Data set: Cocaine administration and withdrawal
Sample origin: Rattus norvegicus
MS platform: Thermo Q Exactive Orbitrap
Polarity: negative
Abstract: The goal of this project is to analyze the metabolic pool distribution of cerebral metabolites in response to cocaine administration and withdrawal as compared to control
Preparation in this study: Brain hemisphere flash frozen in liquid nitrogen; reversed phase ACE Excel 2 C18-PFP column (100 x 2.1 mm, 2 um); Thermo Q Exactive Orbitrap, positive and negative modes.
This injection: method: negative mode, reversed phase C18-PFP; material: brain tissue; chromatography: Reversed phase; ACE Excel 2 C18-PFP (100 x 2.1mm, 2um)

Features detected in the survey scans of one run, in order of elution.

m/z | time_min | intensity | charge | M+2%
413.4 | 5.09 | 7.5e3 | - | -
518.4 | 5.09 | 6.9e3 | - | -
478.5 | 5.09 | 5.9e3 | - | -
995.4 | 5.09 | 5.7e3 | - | -
864.0 | 5.10 | 2.6e4 | 1 | -
209.2 | 5.10 | 1.9e4 | - | -
863.0 | 5.10 | 1.7e4 | - | -
479.3 | 5.10 | 1.4e4 | 1 | -
412.3 | 5.10 | 1.3e4 | - | -
245.2 | 5.10 | 1.1e4 | - | -
966.5 | 5.10 | 1.0e4 | - | -
834.6 | 5.10 | 1.0e4 | - | -
945.8 | 5.10 | 9.0e3 | - | -
982.0 | 5.10 | 8.8e3 | - | -
569.9 | 5.10 | 6.7e3 | - | -
907.2 | 5.10 | 5.5e3 | - | -
265.2 | 5.10 | 3.3e4 | 1 | -
367.4 | 5.10 | 8.3e3 | - | -
315.3 | 5.11 | 3.0e4 | - | -
778.7 | 5.11 | 1.2e4 | - | -
901.1 | 5.11 | 7.1e3 | 1 | -
349.2 | 5.11 | 6.9e3 | - | -
696.4 | 5.11 | 6.1e3 | - | -
301.1 | 5.12 | 3.8e4 | 1 | -
463.3 | 5.12 | 2.0e4 | - | -
892.2 | 5.12 | 8.9e3 | - | -
881.6 | 5.12 | 8.6e3 | - | -
609.3 | 5.12 | 8.1e3 | - | -
411.3 | 5.12 | 7.0e3 | - | -
757.3 | 5.12 | 5.6e3 | 1 | -
336.3 | 5.12 | 5.5e3 | - | -
293.2 | 5.13 | 3.5e4 | - | -
681.4 | 5.13 | 3.4e4 | 1 | -
329.3 | 5.13 | 2.8e4 | - | -
817.4 | 5.13 | 1.4e4 | - | -
810.1 | 5.13 | 1.3e4 | - | -
957.5 | 5.13 | 1.2e4 | - | -
396.3 | 5.13 | 8.5e3 | - | -
432.3 | 5.13 | 8.1e3 | - | -
460.4 | 5.13 | 7.2e3 | - | -
933.1 | 5.13 | 6.7e3 | - | -
376.6 | 5.13 | 5.9e3 | - | -
498.4 | 5.13 | 2.3e4 | 1 | 23
233.2 | 5.13 | 1.7e4 | - | -
229.2 | 5.13 | 1.3e4 | - | -
400.3 | 5.13 | 1.1e4 | - | -
341.3 | 5.13 | 8.9e3 | - | -
444.4 | 5.13 | 6.4e3 | - | -
598.3 | 5.13 | 6.1e3 | - | -
722.5 | 5.13 | 5.6e3 | 1 | -
290.2 | 5.14 | 3.5e4 | - | -
337.2 | 5.14 | 2.5e4 | 1 | -
679.3 | 5.14 | 2.0e4 | 1 | -
288.2 | 5.14 | 1.6e4 | - | -
939.3 | 5.14 | 1.5e4 | - | -
417.3 | 5.14 | 1.3e4 | - | -
882.9 | 5.14 | 1.1e4 | - | -
430.2 | 5.14 | 1.0e4 | - | -
492.5 | 5.14 | 9.7e3 | - | -
833.5 | 5.14 | 7.7e3 | - | -
234.3 | 5.14 | 6.2e3 | - | -
639.3 | 5.14 | 5.7e3 | - | -
183.3 | 5.14 | 5.5e3 | - | -
448.4 | 5.15 | 2.3e4 | - | -
479.3 | 5.15 | 1.9e4 | - | -
449.4 | 5.15 | 1.7e4 | - | -
563.3 | 5.15 | 1.4e4 | - | -
420.4 | 5.15 | 7.9e3 | - | -
701.2 | 5.15 | 7.7e3 | - | -
380.3 | 5.15 | 7.1e3 | - | -
236.4 | 5.15 | 6.9e3 | - | -
814.5 | 5.15 | 6.5e3 | - | -
254.2 | 5.15 | 6.3e3 | - | -
515.4 | 5.15 | 6.3e3 | 1 | -
672.5 | 5.15 | 5.5e3 | - | -
402.2 | 5.15 | 2.8e4 | - | -
235.3 | 5.15 | 1.6e4 | - | -
416.3 | 5.15 | 1.3e4 | - | -
304.3 | 5.15 | 1.1e4 | - | -
470.6 | 5.16 | 2.8e4 | - | -
381.3 | 5.16 | 2.8e4 | 1 | -
941.4 | 5.16 | 2.1e4 | - | -
475.2 | 5.16 | 1.9e4 | 1 | -
459.4 | 5.16 | 1.6e4 | - | -
294.2 | 5.16 | 1.2e4 | - | -
900.0 | 5.16 | 1.2e4 | - | -
357.1 | 5.16 | 1.1e4 | - | -
385.2 | 5.16 | 1.1e4 | - | -
121.0 | 5.16 | 1.0e4 | - | -
307.3 | 5.16 | 9.2e3 | - | -
862.6 | 5.16 | 9.2e3 | - | -
209.1 | 5.16 | 9.1e3 | - | -
415.2 | 5.16 | 7.6e3 | - | -
578.1 | 5.16 | 7.5e3 | - | -
897.1 | 5.16 | 6.9e3 | - | -
502.3 | 5.16 | 6.1e3 | - | -
677.4 | 5.16 | 6.0e3 | - | -
398.2 | 5.16 | 3.9e4 | 1 | -
203.3 | 5.16 | 2.0e4 | - | -
832.0 | 5.16 | 1.8e4 | - | -
